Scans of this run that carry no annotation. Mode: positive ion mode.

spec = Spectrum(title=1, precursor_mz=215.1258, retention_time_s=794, peak_list=[(213.1160, 100), (172.1778, 72), (58.0479, 50), (70.0553, 41), (83.0439, 29), (74.0529, 25), (46.0367, 23), (45.0050, 22), (86.0933, 17), (123.1231, 17)])

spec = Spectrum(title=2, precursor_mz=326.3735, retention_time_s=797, peak_list=[(186.2295, 100), (184.2135, 13), (59.0321, 12), (57.0517, 12), (98.9843, 6), (85.0981, 5)])

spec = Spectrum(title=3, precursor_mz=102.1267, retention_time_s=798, peak_list=[(102.1293, 100), (59.0433, 50), (58.0473, 49), (74.0877, 33), (55.0343, 21), (46.0377, 19), (100.1133, 15), (72.0720, 10), (60.0278, 10), (83.0814, 4)])

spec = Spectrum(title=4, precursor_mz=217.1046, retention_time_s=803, peak_list=[(215.1321, 100), (215.2635, 4)])

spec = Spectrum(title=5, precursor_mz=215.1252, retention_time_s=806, peak_list=[(213.1152, 100), (58.0469, 63), (172.1766, 43), (46.0368, 30), (83.0450, 21), (56.0306, 21), (89.0568, 20), (86.0950, 17), (72.0717, 13), (153.1333, 12)])

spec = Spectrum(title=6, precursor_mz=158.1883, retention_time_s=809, peak_list=[(58.0475, 100), (102.1294, 62), (57.0516, 46), (99.0450, 43), (85.0613, 17), (123.1221, 12), (54.9979, 11), (46.0373, 11), (81.0646, 8), (100.1135, 5)])

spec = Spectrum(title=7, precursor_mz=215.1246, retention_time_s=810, peak_list=[(58.0476, 100), (213.1181, 100), (172.1777, 94), (46.0370, 32), (83.0433, 30), (72.0714, 25), (69.0586, 24), (98.0967, 19), (173.1802, 17), (85.0963, 16)])

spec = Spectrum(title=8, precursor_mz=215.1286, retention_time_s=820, peak_list=[(215.1320, 100), (58.0472, 3), (213.1156, 3), (74.0520, 2), (173.1797, 1), (71.0767, 1), (172.1760, 1), (83.0455, 1), (123.1199, 1), (99.0452, 1)])

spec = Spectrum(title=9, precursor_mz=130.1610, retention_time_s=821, peak_list=[(57.0514, 100), (130.1648, 80), (74.0883, 33), (62.9144, 6), (72.0351, 6), (58.0480, 5), (59.0432, 5), (121.9699, 4), (128.1489, 3), (86.0931, 2)])

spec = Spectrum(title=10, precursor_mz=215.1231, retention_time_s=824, peak_list=[(213.1161, 100), (58.0475, 96), (172.1778, 85), (74.0517, 54), (70.0549, 42), (71.0753, 32), (45.0047, 30), (109.1043, 18), (213.2386, 18), (115.0902, 18)])

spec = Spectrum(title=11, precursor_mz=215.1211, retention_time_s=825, peak_list=[(57.0516, 100), (213.1165, 79), (46.0376, 62), (71.0756, 42), (74.0512, 38), (172.1758, 36), (123.1232, 27), (86.0925, 20), (97.0645, 17), (144.1436, 13)])

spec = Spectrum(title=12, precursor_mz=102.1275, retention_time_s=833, peak_list=[(102.1294, 100), (58.0476, 45), (74.0882, 26), (100.1133, 18), (46.0374, 13), (60.0281, 11), (55.0337, 10), (72.0724, 10), (83.0817, 7), (56.0300, 2)])

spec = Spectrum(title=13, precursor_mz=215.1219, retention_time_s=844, peak_list=[(58.0478, 100), (213.1171, 81), (46.0374, 63), (172.1781, 23), (81.0645, 16), (97.1020, 16), (72.0709, 14), (67.0426, 12), (90.0619, 11), (45.0056, 11)])

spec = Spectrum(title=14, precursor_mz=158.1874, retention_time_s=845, peak_list=[(58.0475, 100), (102.1294, 59), (99.0449, 48), (57.0516, 45), (85.0613, 18), (54.9979, 13), (123.1221, 12), (46.0375, 12), (81.0647, 5), (100.1136, 5)])

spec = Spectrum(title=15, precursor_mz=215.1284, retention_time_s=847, peak_list=[(215.1321, 100), (213.1165, 4), (172.1774, 3), (46.0374, 2), (83.0438, 2), (57.0515, 2), (123.1223, 2), (74.0507, 1), (70.0554, 1), (91.0513, 1)])

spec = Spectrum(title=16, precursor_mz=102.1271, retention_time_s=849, peak_list=[(102.1294, 100), (57.0515, 39), (74.0885, 34), (59.0435, 32), (100.1134, 16), (46.0376, 16), (55.0342, 13), (72.0706, 11), (83.0807, 8), (60.0280, 6)])

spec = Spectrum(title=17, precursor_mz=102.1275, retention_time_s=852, peak_list=[(102.1294, 100), (57.0511, 50), (74.0885, 32), (100.1130, 24), (46.0375, 19), (72.0720, 13), (55.0345, 8), (83.0808, 7), (53.9896, 2), (60.0497, 2)])

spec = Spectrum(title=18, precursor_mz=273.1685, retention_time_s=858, peak_list=[(273.1703, 100), (180.0882, 24), (271.1911, 17), (181.0940, 9), (167.0806, 8), (106.0681, 1), (258.1207, 1), (182.0972, 1), (247.1263, 1), (195.0970, 1)])

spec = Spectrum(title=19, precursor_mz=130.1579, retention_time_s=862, peak_list=[(57.0515, 100), (74.0881, 35), (60.0281, 11), (69.0592, 8), (58.0556, 7), (128.1128, 7), (72.0714, 5), (128.1511, 3), (70.0634, 3), (55.0337, 3)])

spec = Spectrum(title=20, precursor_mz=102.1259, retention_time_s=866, peak_list=[(102.1293, 100), (57.0514, 46), (74.0884, 35), (59.0431, 35), (55.0343, 16), (100.1134, 13), (46.0373, 11), (72.0711, 11), (60.0282, 7), (83.0811, 4)])

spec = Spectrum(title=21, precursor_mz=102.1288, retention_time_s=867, peak_list=[(102.1297, 100), (57.0513, 43), (58.0476, 42), (74.0881, 30), (59.0429, 29), (46.0375, 24), (100.1131, 20), (55.0342, 16), (72.0721, 11), (83.0808, 4)])

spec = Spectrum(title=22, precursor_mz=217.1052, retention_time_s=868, peak_list=[(215.1315, 100)])

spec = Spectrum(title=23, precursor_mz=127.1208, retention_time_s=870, peak_list=[(72.0715, 100), (55.0346, 48), (57.0515, 32), (69.0591, 27), (60.0280, 18), (58.0473, 16), (46.0376, 10), (82.0604, 8), (86.0934, 6), (83.0818, 5)])

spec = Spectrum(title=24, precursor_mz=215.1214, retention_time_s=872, peak_list=[(58.0477, 100), (46.0376, 96), (213.1185, 96), (74.0521, 68), (123.1219, 31), (172.1733, 25), (102.0923, 19), (83.0452, 18), (81.0650, 17), (128.1103, 16)])

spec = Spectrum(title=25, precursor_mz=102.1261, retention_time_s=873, peak_list=[(102.1293, 100), (57.0516, 33), (59.0436, 30), (74.0878, 29), (46.0374, 22), (100.1130, 15), (55.0346, 12), (72.0714, 11), (83.0819, 8), (60.0280, 7)])

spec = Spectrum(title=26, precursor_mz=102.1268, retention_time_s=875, peak_list=[(102.1294, 100), (57.0513, 63), (58.0475, 38), (59.0438, 34), (74.0883, 34), (100.1131, 29), (46.0375, 27), (55.0339, 15), (83.0808, 9), (60.0279, 7)])

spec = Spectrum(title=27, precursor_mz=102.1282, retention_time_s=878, peak_list=[(102.1296, 100), (57.0513, 53), (74.0881, 35), (59.0435, 30), (46.0375, 26), (100.1134, 21), (55.0343, 15), (60.0280, 13), (72.0708, 6), (83.0811, 3)])

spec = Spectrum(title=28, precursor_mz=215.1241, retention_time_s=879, peak_list=[(58.0470, 100), (213.1156, 81), (74.0515, 45), (46.0368, 31), (56.0295, 28), (83.0454, 28), (172.1782, 26), (95.0864, 21), (118.0708, 19), (176.0814, 18)])

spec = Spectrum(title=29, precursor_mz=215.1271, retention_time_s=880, peak_list=[(213.1160, 100), (58.0475, 97), (83.0441, 51), (172.1769, 45), (46.0376, 44), (56.0311, 33), (70.0553, 30), (74.0509, 28), (159.1029, 22), (95.0843, 18)])

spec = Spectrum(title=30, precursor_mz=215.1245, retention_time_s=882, peak_list=[(213.1161, 100), (46.0371, 90), (58.0478, 62), (172.1770, 50), (71.0745, 31), (81.0633, 26), (89.0585, 19), (96.0903, 18), (158.1617, 15), (196.1029, 14)])

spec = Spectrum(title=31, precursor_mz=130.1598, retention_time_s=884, peak_list=[(57.0515, 100), (74.0882, 30), (69.0587, 9), (128.1134, 7), (60.0282, 6), (58.0477, 6), (72.0711, 6), (128.1484, 5), (55.0343, 2), (71.0401, 2)])

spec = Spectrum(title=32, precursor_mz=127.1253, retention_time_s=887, peak_list=[(72.0716, 100), (55.0345, 52), (60.0282, 26), (57.0514, 23), (127.1290, 22), (69.0593, 22), (46.0376, 10), (82.0599, 9), (86.0933, 7), (99.0939, 5)])

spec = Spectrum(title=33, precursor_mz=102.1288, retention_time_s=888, peak_list=[(102.1295, 100), (57.0515, 63), (74.0885, 31), (59.0436, 30), (46.0375, 23), (100.1131, 20), (55.0345, 13), (60.0281, 9), (72.0719, 6), (83.0811, 4)])

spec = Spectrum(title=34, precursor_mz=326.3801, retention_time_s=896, peak_list=[(326.3792, 100), (186.2292, 11), (57.0514, 1), (184.2138, 1), (98.9850, 1), (59.0322, 1), (71.0754, 1)])

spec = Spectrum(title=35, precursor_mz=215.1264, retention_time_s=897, peak_list=[(213.1149, 100), (58.0475, 86), (46.0378, 76), (172.1773, 55), (81.0649, 43), (74.0515, 42), (71.0757, 25), (123.1258, 24), (158.0906, 23), (109.1039, 21)])

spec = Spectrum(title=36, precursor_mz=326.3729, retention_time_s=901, peak_list=[(186.2292, 100), (57.0518, 15), (184.2142, 12), (98.9851, 7), (59.0324, 6), (71.0756, 6)])

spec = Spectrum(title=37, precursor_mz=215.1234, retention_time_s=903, peak_list=[(213.1166, 100), (58.0473, 94), (46.0372, 60), (74.0511, 47), (172.1756, 28), (83.0453, 28), (99.0437, 16)])

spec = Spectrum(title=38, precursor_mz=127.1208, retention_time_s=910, peak_list=[(72.0715, 100), (55.0342, 44), (57.0514, 31), (60.0280, 19), (69.0593, 13), (99.0927, 9), (46.0376, 8), (82.0601, 8), (54.0137, 7), (74.0889, 3)])

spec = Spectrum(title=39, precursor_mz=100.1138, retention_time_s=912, peak_list=[(59.0434, 100), (57.0514, 82), (100.1131, 79), (55.0343, 62), (74.0879, 61), (60.0279, 34), (46.0372, 29), (70.0549, 18), (83.0808, 17), (61.0316, 3)])

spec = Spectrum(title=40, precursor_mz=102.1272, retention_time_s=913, peak_list=[(102.1295, 100), (57.0515, 42), (74.0882, 34), (46.0373, 25), (55.0342, 20), (100.1133, 18), (60.0279, 12), (72.0719, 11), (83.0810, 4), (60.0649, 2)])

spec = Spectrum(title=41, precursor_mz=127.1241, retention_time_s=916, peak_list=[(72.0717, 100), (55.0345, 43), (57.0515, 38), (69.0592, 21), (60.0279, 15), (82.0603, 8), (46.0376, 7), (99.0931, 5), (54.0132, 4), (108.0836, 3)])

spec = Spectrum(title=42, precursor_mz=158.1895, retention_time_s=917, peak_list=[(58.0475, 100), (102.1294, 55), (99.0450, 45), (57.0517, 42), (85.0612, 15), (54.9980, 14), (123.1223, 13), (46.0373, 10), (81.0646, 6), (100.1132, 4)])

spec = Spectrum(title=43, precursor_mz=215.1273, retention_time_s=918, peak_list=[(213.1162, 100), (57.0517, 94), (46.0378, 57), (172.1783, 46), (71.0756, 39), (74.0518, 30), (88.0731, 30), (123.1216, 29), (84.0775, 25), (81.0652, 23)])

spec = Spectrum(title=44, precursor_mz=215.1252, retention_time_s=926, peak_list=[(213.1169, 100), (57.0518, 100), (172.1767, 54), (46.0375, 38), (81.0653, 29), (55.0348, 26), (123.1232, 15), (71.0762, 15), (45.0046, 15)])

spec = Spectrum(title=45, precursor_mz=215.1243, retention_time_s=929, peak_list=[(213.1177, 100), (57.0516, 95), (46.0376, 86), (172.1775, 49), (71.0765, 35), (74.0526, 33), (81.0648, 31), (83.0436, 31), (123.1226, 31), (45.0046, 23)])

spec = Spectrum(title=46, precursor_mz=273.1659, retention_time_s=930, peak_list=[(180.0888, 100), (271.1549, 94), (167.0805, 45), (106.0677, 14), (57.0515, 12)])

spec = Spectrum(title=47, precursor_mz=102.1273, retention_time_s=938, peak_list=[(59.0434, 100), (102.1295, 86), (60.0282, 54), (58.0476, 43), (57.0516, 42), (74.0883, 26), (55.0344, 23), (46.0375, 18), (100.1135, 10), (72.0717, 8)])

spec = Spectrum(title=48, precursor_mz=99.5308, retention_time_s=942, peak_list=[(60.0282, 100), (56.9464, 39), (59.0434, 20), (55.0345, 7), (58.0473, 5), (97.0293, 4), (83.0819, 3), (74.9672, 2)])

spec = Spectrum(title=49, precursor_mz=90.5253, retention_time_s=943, peak_list=[(55.0343, 100), (73.0563, 78), (45.0045, 9), (72.0715, 8), (74.0616, 3)])

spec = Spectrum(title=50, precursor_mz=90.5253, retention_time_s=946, peak_list=[(73.0562, 100), (55.0345, 87), (45.0049, 10), (72.0712, 7), (56.9464, 7), (71.0589, 7), (80.0290, 5), (74.0600, 4), (49.9918, 3)])

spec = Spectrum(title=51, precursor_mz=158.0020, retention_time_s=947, peak_list=[(97.0080, 100), (58.0474, 49), (125.0080, 42), (106.9946, 32), (56.9463, 29), (116.9805, 18), (78.9910, 8), (113.9675, 8), (131.9801, 8), (85.0614, 7)])

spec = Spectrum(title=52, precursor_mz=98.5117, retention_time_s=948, peak_list=[(56.9463, 100), (97.0078, 94), (60.0282, 62), (59.0325, 46), (55.0345, 16), (78.9909, 7), (74.9676, 6), (70.0553, 6), (82.0606, 5), (54.0139, 4)])

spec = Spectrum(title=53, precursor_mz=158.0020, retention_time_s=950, peak_list=[(97.0081, 100), (125.0081, 46), (58.0475, 30), (106.9947, 26), (56.9465, 23), (116.9805, 16), (78.9913, 10), (131.9803, 7), (120.0288, 7), (62.9878, 6)])

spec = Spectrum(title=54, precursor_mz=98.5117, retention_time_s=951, peak_list=[(97.0079, 100), (60.0282, 70), (56.9465, 68), (59.0325, 35), (55.0343, 21), (78.9912, 7), (54.0137, 4), (71.0504, 3), (57.0524, 3), (81.0647, 3)])

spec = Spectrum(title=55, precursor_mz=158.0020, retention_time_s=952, peak_list=[(97.0080, 100), (125.0083, 62), (106.9948, 50), (58.0476, 45), (56.9464, 35), (116.9807, 31), (78.9914, 10), (120.0286, 8), (131.9806, 8), (57.0515, 8)])

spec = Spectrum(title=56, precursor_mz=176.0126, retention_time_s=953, peak_list=[(97.0081, 100), (106.9947, 80), (116.9807, 42), (125.0083, 40), (78.9911, 37), (62.9879, 7), (130.0140, 5), (148.0261, 5), (72.9777, 4), (88.9793, 3)])

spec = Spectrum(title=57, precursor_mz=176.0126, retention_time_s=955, peak_list=[(97.0080, 100), (106.9947, 81), (116.9807, 43), (78.9911, 40), (125.0083, 40), (62.9878, 7), (130.0139, 5), (148.0263, 5), (72.9777, 5), (88.9792, 4)])

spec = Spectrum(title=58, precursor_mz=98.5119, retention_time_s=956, peak_list=[(97.0081, 100), (60.0284, 42), (56.9462, 39), (59.0324, 19), (55.0347, 9), (78.9917, 6), (57.0260, 3), (54.0136, 2)])

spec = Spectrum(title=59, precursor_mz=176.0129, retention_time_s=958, peak_list=[(97.0081, 100), (106.9947, 72), (78.9911, 40), (125.0083, 38), (116.9808, 37), (62.9879, 7), (130.0140, 5), (72.9777, 4), (148.0256, 4), (88.9792, 3)])

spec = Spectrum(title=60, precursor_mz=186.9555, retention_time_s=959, peak_list=[(84.9562, 100), (138.9986, 74), (166.0373, 60), (148.0262, 26), (162.0159, 20), (120.9864, 17), (130.0140, 17), (121.9716, 12), (102.9728, 10), (97.0085, 10)])

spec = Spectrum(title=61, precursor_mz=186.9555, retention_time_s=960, peak_list=[(84.9560, 100), (138.9981, 67), (166.0365, 48), (148.0259, 27), (162.0148, 15), (130.0140, 12), (120.9857, 12), (121.9712, 11), (165.9915, 11), (102.9719, 10)])

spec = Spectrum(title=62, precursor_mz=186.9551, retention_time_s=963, peak_list=[(84.9561, 100), (138.9983, 81), (166.0369, 47), (148.0259, 26), (120.9858, 19), (162.0149, 19), (130.0141, 15), (102.9721, 14), (125.0082, 9), (165.9914, 8)])

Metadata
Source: Taonia atomaria
Instrument: LCMS-qTOF
Preparation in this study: Algal surface extracted for 5 s in methanol; analysed by LC-qTOF mass spectrometry.
Extract: methanol, 5 s surface dip
Material: algal surface extract
Title: Taonia atomaria EMPREINTES project
